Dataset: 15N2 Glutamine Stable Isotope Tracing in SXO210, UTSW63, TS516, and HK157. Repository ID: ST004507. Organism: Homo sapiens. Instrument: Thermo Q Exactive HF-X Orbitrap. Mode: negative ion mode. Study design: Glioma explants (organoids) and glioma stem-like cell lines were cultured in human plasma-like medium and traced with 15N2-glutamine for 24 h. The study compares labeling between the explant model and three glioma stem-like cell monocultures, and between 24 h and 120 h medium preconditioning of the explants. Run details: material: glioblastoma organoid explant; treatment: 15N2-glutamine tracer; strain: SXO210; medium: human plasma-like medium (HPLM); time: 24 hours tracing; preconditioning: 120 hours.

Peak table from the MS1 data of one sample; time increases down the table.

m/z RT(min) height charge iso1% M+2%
160.911 2.93 1.9e5 - - -
172.998 2.93 1.2e5 - - -
170.082 2.93 1.1e5 - - -
257.139 2.93 9.2e4 - - -
109.004 2.93 9.0e4 - - -
150.064 2.93 8.8e4 - - -
190.948 2.93 8.8e4 - - -
217.108 2.93 7.0e4 - - -
232.924 2.95 3.5e5 - - -
262.034 2.95 1.4e5 - - -
94.988 2.95 1.4e5 - - -
146.046 2.95 1.2e5 - - -
165.015 2.97 1.9e5 - - -
158.912 2.97 1.5e5 - - -
88.040 2.97 1.4e5 - - -
283.211 2.97 1.1e5 - - -
241.108 2.97 9.8e4 - - -
106.041 2.99 5.3e5 - - -
246.039 2.99 2.7e5 - - -
151.903 2.99 1.9e5 - - -
154.966 2.99 1.7e5 - - -
138.937 2.99 1.3e5 - - -
228.205 2.99 1.1e5 - - -
473.145 2.99 9.6e4 - - -
328.155 2.99 8.7e4 - - -
197.049 2.99 8.5e4 - - -
269.139 2.99 8.4e4 - - -
339.075 2.99 8.3e4 - - -
256.086 2.99 7.2e4 - - -
243.124 3.01 1.0e5 - - -
297.134 3.01 1.0e5 - - -
182.931 3.01 9.1e4 - - -
156.944 3.01 7.3e4 - - -
134.047 3.01 7.0e4 - - -
285.271 3.03 1.9e5 - - -
227.004 3.03 7.5e4 - - -
240.969 3.03 6.9e4 - - -
155.006 3.03 6.4e4 - - -
83.025 3.05 4.6e5 - - -
210.914 3.05 2.8e5 - - -
173.963 3.05 1.6e5 - - -
99.020 3.05 1.3e5 - - -
104.004 3.05 9.9e4 - - -
215.056 3.05 9.1e4 - - -
196.900 3.05 8.3e4 - - -
78.919 3.05 7.8e4 - - -
457.150 3.05 7.0e4 - - -
169.098 3.06 7.2e5 - - -
289.101 3.06 3.7e5 - - -
157.989 3.06 3.1e5 - - -
79.957 3.06 3.0e5 - - -
185.028 3.06 2.8e5 - - -
156.955 3.06 2.0e5 - - -
167.071 3.06 1.8e5 - - -
248.054 3.06 1.8e5 - - -
377.142 3.06 1.4e5 - - -
310.902 3.06 1.2e5 - - -
124.007 3.06 1.1e5 - - -
224.093 3.06 1.1e5 - - -
132.929 3.06 7.0e4 - - -
326.197 3.06 6.5e4 - - -
152.986 3.08 3.7e5 - - -
174.955 3.08 3.2e5 - - -
227.129 3.08 1.9e5 - - -
300.026 3.08 1.7e5 - - -
166.014 3.08 1.5e5 - - -
84.009 3.08 1.2e5 - - -
313.238 3.08 8.7e4 - - -
196.065 3.10 4.2e5 - - -
250.036 3.10 1.3e5 - - -
254.874 3.10 1.1e5 - - -
270.880 3.10 1.0e5 - - -
213.113 3.10 9.0e4 - - -
341.179 3.10 7.8e4 - - -
166.993 3.10 6.1e4 - - -
151.903 3.12 1.9e5 - - -
137.971 3.12 1.2e5 - - -
229.108 3.12 9.4e4 - - -
229.072 3.12 7.8e4 - - -
122.035 3.12 5.6e4 - - -
225.204 3.14 3.0e5 - - -
244.906 3.14 1.5e5 - - -
211.028 3.14 1.4e5 - - -
238.901 3.14 1.2e5 - - -
99.006 3.16 4.1e5 - - -
204.913 3.16 4.0e5 - - -
104.072 3.16 2.6e5 - - -
132.066 3.16 2.4e5 - - -
233.104 3.16 2.2e5 - - -
260.879 3.16 1.4e5 - - -
165.068 3.16 1.3e5 - - -
239.140 3.16 1.3e5 - - -
127.015 3.16 1.3e5 - - -
299.149 3.16 1.2e5 - - -
197.154 3.16 8.1e4 - - -
267.087 3.16 7.1e4 - - -
282.207 3.18 5.0e5 - - -
217.072 3.18 4.8e5 - - -
140.986 3.18 1.9e5 - - -
379.252 3.18 1.3e5 - - -
132.954 3.18 1.3e5 - - -
116.962 3.18 1.2e5 - - -
186.933 3.18 1.2e5 - - -
254.907 3.18 1.1e5 - - -
309.153 3.18 1.1e5 - - -
217.014 3.18 1.0e5 - - -
158.970 3.18 1.0e5 - - -
256.192 3.18 9.6e4 - - -
353.215 3.18 9.6e4 - - -
145.087 3.20 3.6e5 - - -
179.989 3.20 1.6e5 - - -
328.184 3.20 1.5e5 - - -
328.155 3.20 1.0e5 - - -
87.047 3.20 1.0e5 - - -
120.035 3.22 5.7e5 - - -
192.957 3.22 3.2e5 - - -
135.975 3.22 2.6e5 - - -
157.006 3.22 2.0e5 - - -
155.038 3.22 1.6e5 - - -
102.056 3.22 1.4e5 - - -
208.958 3.22 1.3e5 - - -
160.869 3.22 1.2e5 - - -
271.228 3.22 1.2e5 - - -
268.192 3.22 1.1e5 - - -
166.094 3.22 1.1e5 - - -
333.207 3.22 8.7e4 - - -
186.113 3.22 7.6e4 - - -
180.033 3.24 6.5e5 - - -
358.187 3.24 6.0e5 1 22 -
238.108 3.24 4.5e5 1 18 -
284.096 3.24 3.0e5 - - -
162.866 3.24 1.1e5 - - -
313.175 3.24 9.6e4 - - -
381.203 3.24 7.8e4 - - -
199.007 3.26 4.6e5 - - -
179.038 3.26 3.6e5 - - -
79.957 3.26 3.2e5 - - -
172.106 3.26 1.4e5 - - -
463.306 3.26 1.4e5 - - -
270.935 3.26 1.1e5 - - -
240.969 3.26 8.8e4 - - -
283.211 3.26 7.6e4 - - -
269.103 3.27 2.1e5 - - -
142.020 3.27 1.8e5 - - -
105.019 3.27 9.6e4 - - -
163.003 3.27 7.4e4 - - -
134.047 3.27 7.1e4 - - -
135.975 3.29 2.0e5 - - -
308.186 3.29 2.0e5 - - -
153.900 3.29 7.8e4 - - -
154.014 3.29 6.7e4 - - -
85.004 3.31 5.6e5 - - -
160.868 3.31 2.6e5 - - -
177.055 3.31 2.5e5 - - -
279.163 3.31 1.4e5 - - -
205.087 3.31 1.2e5 - - -
300.135 3.31 1.0e5 - - -
182.988 3.31 9.3e4 - - -
262.095 3.33 6.4e5 2 26 -
210.064 3.33 4.2e5 - - -
150.989 3.33 1.9e5 - - -
261.087 3.33 1.5e5 - - -
511.183 3.33 1.2e5 - - -
683.376 3.33 1.2e5 - - -
156.001 3.35 6.2e5 - - -
188.951 3.35 4.9e5 - - -
173.949 3.35 3.3e5 - - -
135.947 3.35 2.7e5 - - -
227.092 3.35 2.3e5 - - -
280.132 3.35 2.2e5 - - -
225.149 3.35 2.1e5 - - -
203.129 3.35 2.0e5 - - -
191.010 3.35 1.7e5 - - -
76.983 3.35 1.4e5 - - -
237.124 3.37 7.4e5 - - -
240.160 3.37 3.8e5 - - -
190.948 3.37 3.6e5 - - -
256.086 3.37 3.6e5 2 36 -
156.005 3.37 3.6e5 - - -
351.184 3.37 3.3e5 - - -
154.087 3.37 3.0e5 - - -
272.150 3.37 1.2e5 - - -
179.071 3.37 1.1e5 - - -
182.905 3.37 7.4e4 - - -
459.166 3.39 6.5e5 1 29 -
257.006 3.39 6.2e5 - - -
519.149 3.39 4.7e5 1 34 -
248.006 3.39 4.6e5 2 27 -
199.090 3.39 3.8e5 - - -
185.045 3.39 3.7e5 - - -
183.066 3.39 3.5e5 - - -
248.073 3.39 3.1e5 - - -
248.073 3.39 3.0e5 - - -
283.043 3.39 2.9e5 - - -
255.064 3.39 2.1e5 - - -
535.123 3.39 2.1e5 - - -
163.076 3.39 1.8e5 - - -
184.991 3.39 1.5e5 - - -
267.144 3.39 1.4e5 - - -
342.135 3.39 1.3e5 - - -
